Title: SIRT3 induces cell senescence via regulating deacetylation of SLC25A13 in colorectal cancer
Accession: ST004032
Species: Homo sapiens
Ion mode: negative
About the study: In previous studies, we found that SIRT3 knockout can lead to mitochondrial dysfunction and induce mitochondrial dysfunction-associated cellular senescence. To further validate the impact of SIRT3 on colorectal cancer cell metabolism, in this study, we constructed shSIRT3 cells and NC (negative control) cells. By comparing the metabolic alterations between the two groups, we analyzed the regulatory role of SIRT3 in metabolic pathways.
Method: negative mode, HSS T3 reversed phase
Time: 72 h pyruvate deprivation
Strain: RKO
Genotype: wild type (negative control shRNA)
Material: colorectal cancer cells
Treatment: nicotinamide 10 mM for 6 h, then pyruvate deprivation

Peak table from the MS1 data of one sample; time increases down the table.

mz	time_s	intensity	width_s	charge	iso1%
477.1642	512	1.0e6	4	-	-
148.0419	512	9.5e5	5	-	-
838.4285	512	9.2e5	3	-	-
275.0309	512	8.4e5	3	-	-
277.1546	512	7.5e5	7	1	16
333.0749	512	7.3e5	6	-	-
354.8884	512	5.8e5	3	-	-
191.0523	512	3.4e5	4	-	-
288.0300	512	3.2e5	4	-	-
248.0117	512	3.0e5	3	-	-
334.9757	512	2.8e5	3	-	-
380.9808	512	2.8e5	3	-	-
326.1709	512	2.4e5	5	-	-
98.0592	512	1.9e5	7	-	-
253.0488	513	1.1e6	4	-	-
123.0181	513	5.7e5	126	-	-
226.0296	513	4.3e5	4	-	-
80.9150	513	3.1e5	137	-	-
95.0232	514	9.1e5	139	-	-
137.0338	514	6.4e5	117	-	-
152.0447	514	4.6e5	95	-	-
212.0550	514	2.4e5	5	-	-
295.9105	515	1.0e6	4	-	-
416.1481	515	6.5e5	4	-	-
275.8529	515	5.6e5	4	-	-
200.9881	515	4.7e5	4	-	-
479.1951	515	4.4e5	5	-	-
419.1194	515	2.8e5	6	-	-
388.1348	515	2.2e5	6	-	-
220.0635	516	1.4e6	5	1	21
202.1083	516	9.4e5	4	-	-
162.8373	516	6.1e5	57	-	-
358.1970	516	5.7e5	5	-	-
259.1287	516	4.9e5	5	-	-
103.9183	516	3.4e5	114	-	-
138.0542	516	3.3e5	5	-	-
373.1139	516	2.1e5	5	-	-
248.0587	516	1.9e5	6	-	-
436.1089	516	1.9e5	5	-	-
196.9933	516	1.9e5	6	-	-
438.1326	516	1.7e5	6	-	-
170.0806	516	1.6e5	7	-	-
188.0912	517	1.7e6	4	-	-
330.1657	517	5.7e5	6	-	-
233.1018	517	4.9e5	5	-	-
300.9023	517	3.5e5	4	-	-
212.0914	517	2.9e5	4	-	-
302.8992	517	2.2e5	4	-	-
101.0225	518	1.8e6	185	1	6
333.0902	518	1.3e6	5	-	-
449.2025	518	6.0e5	4	-	-
537.1821	518	3.3e5	4	-	-
97.0025	518	2.1e5	89	-	-
215.1023	519	6.7e5	5	-	-
303.0644	519	5.4e5	5	-	-
311.1390	519	2.6e5	4	-	-
178.9761	519	2.2e5	62	-	-
243.0319	519	2.2e5	8	-	-
171.0042	519	1.7e5	5	-	-
174.9544	520	7.5e5	106	-	-
436.1709	520	3.1e5	4	-	-
391.1244	520	2.6e5	5	-	-
464.2057	520	2.2e5	7	-	-
347.0904	521	1.0e6	7	1	18
515.1797	521	4.4e5	6	-	-
224.8255	521	3.9e5	35	-	-
225.8959	521	3.8e5	47	-	-
229.1180	521	3.0e5	8	-	-
273.0905	521	2.8e5	4	-	-
244.0636	521	2.3e5	4	-	-
375.0852	521	2.0e5	4	-	-
358.1605	521	1.9e5	8	-	-
193.8140	521	1.8e5	33	-	-
500.1691	522	8.3e5	4	-	-
759.1765	522	8.1e5	5	1	40
462.1899	522	7.8e5	8	-	-
274.1108	522	5.3e5	4	-	-
356.1814	522	2.5e5	6	-	-
252.9150	522	2.1e5	49	-	-
207.8353	523	5.1e5	15	-	-
916.4237	523	3.6e5	6	1	42
200.0913	523	1.7e5	10	-	-
205.8381	524	5.6e5	14	-	-
171.0104	524	5.1e5	9	-	-
260.1128	524	4.0e5	5	-	-
189.0388	524	3.7e5	5	-	-
222.8284	524	3.5e5	35	-	-
157.0494	524	3.3e5	140	-	-
217.8641	524	3.0e5	13	-	-
203.0910	524	2.4e5	6	-	-
504.2006	524	1.7e5	4	-	-
209.8323	524	1.7e5	15	-	-
207.9297	525	1.8e6	92	-	-
190.0493	525	1.4e6	4	-	-
293.1132	525	3.9e5	4	-	-
201.8005	525	3.5e5	36	-	-
364.1501	525	3.2e5	4	-	-
468.1427	525	2.2e5	5	-	-
199.8034	526	1.7e6	37	-	-
151.0383	526	3.1e5	27	-	-
669.2898	526	3.0e5	4	-	-
301.1392	526	1.9e5	4	-	-
392.1813	526	1.9e5	7	-	-
97.0389	527	2.5e5	88	-	-
149.0339	527	1.6e5	103	-	-
828.3964	527	1.6e5	4	-	-
247.1174	528	5.9e5	5	-	-
131.0695	528	4.9e5	6	-	-
260.0767	528	2.7e5	5	-	-
497.3326	529	6.2e5	5	1	18
233.0054	529	5.6e5	8	-	-
166.0604	529	3.6e5	115	-	-
249.0868	529	3.3e5	5	-	-
135.0103	529	2.8e5	7	-	-
178.0492	530	1.6e6	6	-	-
249.9956	530	1.1e6	8	-	-
325.8595	530	9.0e5	8	-	-
321.1079	530	8.7e5	4	-	-
327.8565	530	8.7e5	8	1	9
514.3225	530	7.7e5	5	-	-
289.8829	530	5.0e5	8	-	-
93.0327	530	3.5e5	17	-	-
353.0265	530	3.3e5	6	-	-
264.9431	530	2.9e5	8	-	-
291.8801	530	2.7e5	9	-	-
172.0056	530	2.5e5	6	-	-
422.1916	530	2.3e5	4	-	-
309.9404	530	2.2e5	8	-	-
228.0686	530	2.0e5	4	-	-
222.9765	530	1.6e5	7	-	-
128.0157	531	1.0e6	6	-	-
317.0798	531	3.0e5	4	-	-
334.8446	531	1.6e5	4	-	-
136.0498	532	1.2e6	116	-	-
148.0498	532	9.3e5	114	-	-
237.9778	532	8.6e5	5	-	-
182.0442	532	5.0e5	6	-	-
155.0444	532	4.8e5	101	-	-
240.0501	532	4.1e5	5	-	-
121.0388	532	3.9e5	100	-	-
640.1730	532	3.9e5	5	-	-
119.0232	532	3.1e5	96	-	-
332.8290	532	3.1e5	4	-	-
330.8321	532	2.9e5	4	-	-
162.0291	532	2.1e5	63	-	-
360.9182	532	1.9e5	4	-	-
254.9681	532	1.9e5	4	-	-
315.9206	532	1.9e5	4	-	-
193.0716	532	1.8e5	43	-	-
317.9211	532	1.7e5	4	-	-
227.0118	533	1.4e6	5	-	-
284.0764	533	2.8e5	5	-	-
215.0910	533	2.3e5	17	-	-
98.0341	533	1.9e5	81	-	-
476.2052	533	1.8e5	4	-	-
275.1027	534	5.3e5	4	-	-
548.1452	534	5.0e5	9	1	27
334.9309	535	1.7e5	4	-	-
213.0755	536	1.6e5	30	-	-
139.0494	537	2.8e5	108	-	-
358.1970	537	2.4e5	4	-	-
127.0746	537	2.3e5	12	-	-
173.0551	537	2.0e5	109	-	-
380.1561	538	3.6e5	4	-	-
233.9293	538	2.2e5	82	-	-
122.8923	538	1.9e5	45	-	-
474.1087	539	6.7e5	10	1	20
187.8594	539	6.5e5	46	-	-
189.8564	539	4.5e5	40	-	-
215.8670	539	4.0e5	23	-	-
214.8785	539	4.0e5	39	-	-
243.8980	539	3.6e5	24	-	-
255.8209	539	3.2e5	35	-	-
257.8180	539	2.9e5	39	-	-
217.0707	539	2.0e5	6	-	-
248.9206	539	1.8e5	80	-	-
164.8344	539	1.7e5	38	-	-
260.0765	540	3.9e5	5	-	-
209.0441	540	3.4e5	5	-	-
434.1948	541	3.0e5	4	-	-
347.1333	542	6.9e5	5	-	-
146.9368	542	2.8e5	104	-	-
151.0495	542	2.4e5	101	-	-
260.0529	543	7.8e5	5	-	-
352.9068	543	4.4e5	4	-	-
354.9039	543	4.2e5	4	-	-
277.0429	543	2.7e5	4	-	-
230.1021	543	2.1e5	9	-	-
255.0613	543	1.8e5	4	-	-
131.0695	545	1.6e6	6	1	7
202.1069	545	1.5e6	7	1	10
107.0232	545	1.2e6	125	-	-
122.0341	545	1.1e6	129	-	-
513.1528	545	9.4e5	8	1	26
470.1584	545	9.3e5	5	1	22
108.0184	545	5.9e5	122	-	-
195.0622	545	4.1e5	4	-	-
127.0494	545	3.9e5	111	-	-
111.0797	545	2.5e5	5	-	-
631.9359	545	2.3e5	69	-	-
